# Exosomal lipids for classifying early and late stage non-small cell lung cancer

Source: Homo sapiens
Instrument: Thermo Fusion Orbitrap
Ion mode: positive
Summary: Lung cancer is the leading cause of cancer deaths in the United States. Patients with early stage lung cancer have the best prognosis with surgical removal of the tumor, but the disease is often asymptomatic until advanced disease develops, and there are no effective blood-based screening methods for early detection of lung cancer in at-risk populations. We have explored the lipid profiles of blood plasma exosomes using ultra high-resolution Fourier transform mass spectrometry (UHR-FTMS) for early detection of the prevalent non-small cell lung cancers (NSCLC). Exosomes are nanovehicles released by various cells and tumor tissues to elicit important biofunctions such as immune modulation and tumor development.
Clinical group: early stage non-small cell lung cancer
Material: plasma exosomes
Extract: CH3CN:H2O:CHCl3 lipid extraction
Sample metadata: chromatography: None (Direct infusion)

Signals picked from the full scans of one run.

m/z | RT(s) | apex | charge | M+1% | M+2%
524.371 | 249 | 5.1e4 | - | - | -
590.889 | 254 | 6.9e4 | - | - | -
239.128 | 254 | 6.0e4 | - | - | -
492.884 | 254 | 5.1e4 | - | - | -
621.393 | 254 | 4.3e4 | - | - | -
641.606 | 260 | 4.6e4 | - | - | -
881.757 | 265 | 1.6e5 | - | - | -
626.844 | 270 | 5.8e4 | - | - | -
259.282 | 270 | 5.4e4 | - | - | -
862.786 | 270 | 5.0e4 | - | - | -
590.902 | 270 | 4.7e4 | - | - | -
902.817 | 276 | 1.7e5 | - | - | -
537.169 | 276 | 5.5e4 | - | - | -
737.815 | 276 | 5.4e4 | - | - | -
207.174 | 276 | 4.3e4 | - | - | -
331.224 | 276 | 4.2e4 | - | - | -
855.059 | 281 | 6.6e4 | - | - | -
722.981 | 281 | 5.8e4 | - | - | -
271.319 | 281 | 5.6e4 | - | - | -
579.518 | 281 | 5.2e4 | - | - | -
1000.788 | 281 | 5.1e4 | - | - | -
652.500 | 281 | 5.1e4 | - | - | -
670.641 | 281 | 4.7e4 | - | - | -
811.669 | 281 | 4.6e4 | - | - | -
496.304 | 281 | 4.4e4 | - | - | -
282.279 | 281 | 4.2e4 | - | - | -
415.254 | 281 | 4.2e4 | - | - | -
786.601 | 287 | 1.1e6 | - | - | -
874.786 | 287 | 8.1e5 | - | - | -
810.601 | 287 | 6.7e5 | - | - | -
848.770 | 287 | 4.3e5 | - | - | -
761.588 | 287 | 3.3e5 | - | - | -
590.392 | 287 | 2.5e5 | - | - | -
900.801 | 287 | 2.0e5 | - | - | -
766.505 | 287 | 9.3e4 | 2 | 78 | -
737.146 | 287 | 8.5e4 | - | - | -
778.590 | 287 | 7.5e4 | - | - | -
480.322 | 287 | 7.5e4 | - | - | -
692.406 | 287 | 7.0e4 | - | - | -
835.604 | 287 | 6.3e4 | - | - | -
599.380 | 287 | 6.3e4 | - | - | -
634.928 | 287 | 6.2e4 | - | - | -
430.244 | 287 | 6.1e4 | - | - | -
751.562 | 287 | 6.1e4 | - | - | -
692.625 | 287 | 6.1e4 | - | - | -
194.126 | 287 | 6.1e4 | - | - | -
766.831 | 287 | 6.0e4 | - | - | -
414.321 | 287 | 6.0e4 | - | - | -
229.272 | 287 | 6.0e4 | - | - | -
410.472 | 287 | 5.6e4 | - | - | -
814.688 | 287 | 4.9e4 | - | - | -
487.664 | 287 | 4.9e4 | - | - | -
845.742 | 287 | 4.4e4 | - | - | -
853.805 | 287 | 4.2e4 | - | - | -
601.645 | 292 | 7.3e4 | - | - | -
685.415 | 292 | 4.5e4 | - | - | -
173.449 | 297 | 1.3e5 | - | - | -
701.410 | 297 | 4.9e4 | - | - | -
202.078 | 303 | 3.0e6 | - | - | -
744.852 | 303 | 7.0e4 | - | - | -
905.757 | 303 | 6.9e4 | - | - | -
671.848 | 303 | 5.9e4 | - | - | -
204.089 | 303 | 5.6e4 | - | - | -
252.159 | 303 | 5.5e4 | - | - | -
502.674 | 303 | 5.3e4 | - | - | -
359.204 | 303 | 4.5e4 | - | - | -
231.159 | 303 | 3.8e4 | - | - | -
904.832 | 308 | 8.4e4 | 1 | 64 | -
705.842 | 308 | 5.2e4 | - | - | -
601.192 | 308 | 4.4e4 | - | - | -
356.372 | 313 | 5.8e4 | - | - | -
253.180 | 313 | 4.8e4 | - | - | -
352.321 | 324 | 4.3e4 | - | - | -
635.421 | 330 | 4.5e4 | - | - | -
872.832 | 335 | 6.4e4 | - | - | -
735.573 | 335 | 4.0e4 | - | - | -
663.856 | 340 | 6.7e4 | - | - | -
650.097 | 340 | 5.0e4 | - | - | -
697.849 | 340 | 4.7e4 | - | - | -
682.640 | 340 | 4.4e4 | - | - | -
369.199 | 340 | 4.3e4 | - | - | -
766.505 | 346 | 6.9e4 | - | - | -
612.915 | 346 | 6.1e4 | - | - | -
722.981 | 346 | 5.3e4 | - | - | -
551.381 | 346 | 5.2e4 | - | - | -
612.652 | 346 | 5.0e4 | - | - | -
785.653 | 346 | 4.6e4 | - | - | -
611.184 | 346 | 4.5e4 | - | - | -
786.601 | 351 | 9.5e5 | - | - | -
874.786 | 351 | 7.6e5 | - | - | -
474.291 | 351 | 6.6e4 | - | - | -
620.746 | 351 | 5.8e4 | - | - | -
280.235 | 351 | 5.6e4 | - | - | -
328.357 | 351 | 5.1e4 | - | - | -
862.786 | 351 | 4.9e4 | - | - | -
696.438 | 351 | 4.0e4 | - | - | -
490.869 | 357 | 5.3e4 | - | - | -
818.723 | 357 | 4.8e4 | - | - | -
241.143 | 357 | 4.8e4 | - | - | -
877.072 | 357 | 4.6e4 | - | - | -
904.832 | 362 | 8.8e4 | 1 | 72 | -
777.124 | 362 | 5.9e4 | - | - | -
1196.824 | 362 | 5.2e4 | - | - | -
460.924 | 367 | 5.6e4 | - | - | -
216.923 | 367 | 5.2e4 | - | - | -
480.322 | 373 | 8.7e4 | - | - | -
670.641 | 373 | 5.4e4 | - | - | -
356.069 | 373 | 4.9e4 | - | - | -
737.167 | 373 | 4.9e4 | - | - | -
524.371 | 373 | 4.7e4 | - | - | -
771.854 | 373 | 4.4e4 | - | - | -
766.503 | 378 | 6.0e4 | - | - | -
480.335 | 378 | 5.0e4 | - | - | -
596.899 | 383 | 7.4e4 | - | - | -
250.178 | 383 | 5.1e4 | - | - | -
739.650 | 383 | 4.3e4 | - | - | -
874.786 | 389 | 6.4e5 | - | - | -
751.821 | 389 | 5.4e4 | - | - | -
568.893 | 389 | 4.0e4 | - | - | -
601.394 | 394 | 7.1e4 | - | - | -
606.546 | 394 | 4.8e4 | - | - | -
272.186 | 394 | 4.3e4 | - | - | -
881.757 | 400 | 1.7e5 | - | - | -
599.380 | 400 | 6.0e4 | - | - | -
239.128 | 400 | 5.8e4 | - | - | -
194.126 | 400 | 5.6e4 | - | - | -
282.279 | 400 | 5.3e4 | - | - | -
430.265 | 400 | 4.9e4 | - | - | -
275.162 | 400 | 4.4e4 | - | - | -
744.852 | 405 | 5.0e4 | - | - | -
844.795 | 405 | 4.8e4 | - | - | -
651.866 | 410 | 6.1e4 | - | - | -
664.887 | 410 | 4.8e4 | - | - | -
663.855 | 421 | 6.7e4 | - | - | -
687.548 | 421 | 6.7e4 | - | - | -
872.832 | 421 | 5.6e4 | - | - | -
786.601 | 427 | 1.0e6 | - | - | -
751.562 | 427 | 7.9e4 | - | - | -
924.802 | 427 | 6.4e4 | - | - | -
259.190 | 427 | 6.3e4 | - | - | -
808.515 | 427 | 6.3e4 | - | - | -
328.357 | 427 | 6.2e4 | - | - | -
796.739 | 427 | 6.1e4 | - | - | -
766.574 | 427 | 5.5e4 | - | - | -
785.653 | 427 | 5.2e4 | - | - | -
524.361 | 427 | 5.1e4 | - | - | -
907.772 | 427 | 5.0e4 | - | - | -
410.472 | 427 | 4.9e4 | - | - | -
621.393 | 427 | 4.5e4 | - | - | -
902.817 | 432 | 1.9e5 | - | - | -
858.619 | 432 | 7.3e4 | - | - | -
722.981 | 432 | 6.8e4 | - | - | -
508.326 | 432 | 6.3e4 | - | - | -
635.421 | 432 | 6.2e4 | - | - | -
898.584 | 432 | 6.1e4 | - | - | -
922.786 | 432 | 6.1e4 | - | - | -
665.606 | 432 | 5.7e4 | - | - | -
656.942 | 432 | 5.6e4 | - | - | -
502.339 | 437 | 8.5e4 | - | - | -
856.745 | 437 | 4.6e4 | - | - | -
696.438 | 443 | 6.4e4 | - | - | -
836.616 | 443 | 4.9e4 | - | - | -
560.872 | 448 | 8.3e4 | - | - | -
612.652 | 448 | 6.4e4 | - | - | -
1214.558 | 453 | 8.5e4 | - | - | -
751.821 | 453 | 6.4e4 | - | - | -
1214.539 | 453 | 6.0e4 | - | - | -
874.786 | 459 | 8.2e5 | - | - | -
562.343 | 459 | 7.1e4 | - | - | -
835.604 | 459 | 5.9e4 | - | - | -
505.174 | 459 | 5.1e4 | - | - | -
766.505 | 464 | 8.8e4 | - | - | -
701.410 | 464 | 6.3e4 | - | - | -
794.723 | 464 | 5.9e4 | - | - | -
612.915 | 464 | 5.7e4 | - | - | -
199.169 | 470 | 7.7e4 | - | - | -
502.674 | 470 | 6.8e4 | - | - | -
606.071 | 470 | 6.1e4 | - | - | -
626.844 | 470 | 5.9e4 | - | - | -
546.374 | 470 | 5.7e4 | - | - | -
684.203 | 470 | 5.0e4 | - | - | -
583.879 | 475 | 7.8e4 | - | - | -
528.912 | 475 | 6.8e4 | - | - | -
805.555 | 475 | 4.9e4 | - | - | -
853.805 | 475 | 4.4e4 | - | - | -
723.139 | 480 | 6.6e4 | - | - | -
766.504 | 480 | 6.4e4 | - | - | -
862.786 | 480 | 5.3e4 | - | - | -
679.447 | 480 | 4.2e4 | - | - | -
590.889 | 486 | 6.6e4 | - | - | -
386.238 | 486 | 5.9e4 | - | - | -
460.924 | 486 | 5.8e4 | - | - | -
601.192 | 486 | 5.7e4 | - | - | -
844.795 | 486 | 5.2e4 | - | - | -
415.254 | 486 | 5.1e4 | - | - | -
275.162 | 486 | 4.8e4 | - | - | -
872.832 | 491 | 6.0e4 | - | - | -
635.421 | 491 | 5.9e4 | - | - | -
815.700 | 491 | 5.5e4 | - | - | -
225.112 | 491 | 5.3e4 | - | - | -
828.810 | 497 | 5.6e4 | - | - | -
762.592 | 507 | 9.5e4 | - | - | -
620.746 | 507 | 8.0e4 | - | - | -
877.073 | 507 | 8.0e4 | - | - | -
737.815 | 507 | 6.0e4 | - | - | -
854.584 | 507 | 5.5e4 | - | - | -
836.616 | 507 | 5.0e4 | - | - | -
907.773 | 518 | 5.6e4 | - | - | -
487.664 | 518 | 4.9e4 | - | - | -
825.774 | 523 | 6.9e4 | - | - | -
708.464 | 529 | 9.6e4 | - | - | -
480.573 | 529 | 8.3e4 | - | - | -
547.035 | 529 | 7.3e4 | - | - | -
252.159 | 529 | 6.7e4 | - | - | -
547.403 | 529 | 5.4e4 | - | - | -
664.772 | 529 | 5.1e4 | - | - | -
1214.711 | 534 | 7.6e4 | - | - | -
669.180 | 534 | 7.2e4 | - | - | -
204.089 | 534 | 5.8e4 | - | - | -
490.869 | 534 | 5.6e4 | - | - | -
404.914 | 540 | 6.1e4 | - | - | -
694.832 | 540 | 5.0e4 | - | - | -
637.854 | 540 | 4.3e4 | - | - | -
356.070 | 545 | 5.9e4 | - | - | -
664.887 | 545 | 5.0e4 | - | - | -
422.882 | 545 | 4.3e4 | - | - | -
744.852 | 550 | 6.2e4 | - | - | -
651.866 | 550 | 5.5e4 | - | - | -
628.859 | 556 | 7.3e4 | - | - | -
300.895 | 561 | 6.5e4 | - | - | -
447.904 | 561 | 6.3e4 | - | - | -
854.558 | 572 | 7.4e4 | 2 | 113 | -
692.625 | 572 | 6.3e4 | - | - | -
259.282 | 572 | 4.5e4 | - | - | -
874.786 | 577 | 8.9e5 | - | - | -
590.392 | 577 | 2.5e5 | - | - | -
766.505 | 577 | 9.9e4 | - | - | -
590.401 | 577 | 8.3e4 | - | - | -
737.815 | 577 | 7.6e4 | - | - | -
656.942 | 577 | 6.9e4 | - | - | -
423.275 | 577 | 6.7e4 | - | - | -
697.849 | 577 | 6.4e4 | - | - | -
665.606 | 577 | 5.9e4 | - | - | -
496.304 | 577 | 5.8e4 | - | - | -
836.617 | 577 | 5.6e4 | - | - | -
238.144 | 577 | 5.5e4 | - | - | -
922.786 | 577 | 5.4e4 | - | - | -
731.741 | 577 | 4.5e4 | - | - | -
620.746 | 583 | 6.3e4 | - | - | -
670.641 | 583 | 5.9e4 | - | - | -
688.603 | 583 | 5.7e4 | - | - | -
272.186 | 583 | 5.1e4 | - | - | -
796.621 | 583 | 4.5e4 | - | - | -
903.741 | 588 | 5.5e4 | - | - | -
635.422 | 588 | 5.2e4 | - | - | -
356.372 | 593 | 5.6e4 | - | - | -
537.169 | 593 | 5.4e4 | - | - | -
228.232 | 593 | 4.6e4 | - | - | -
490.870 | 604 | 5.6e4 | - | - | -
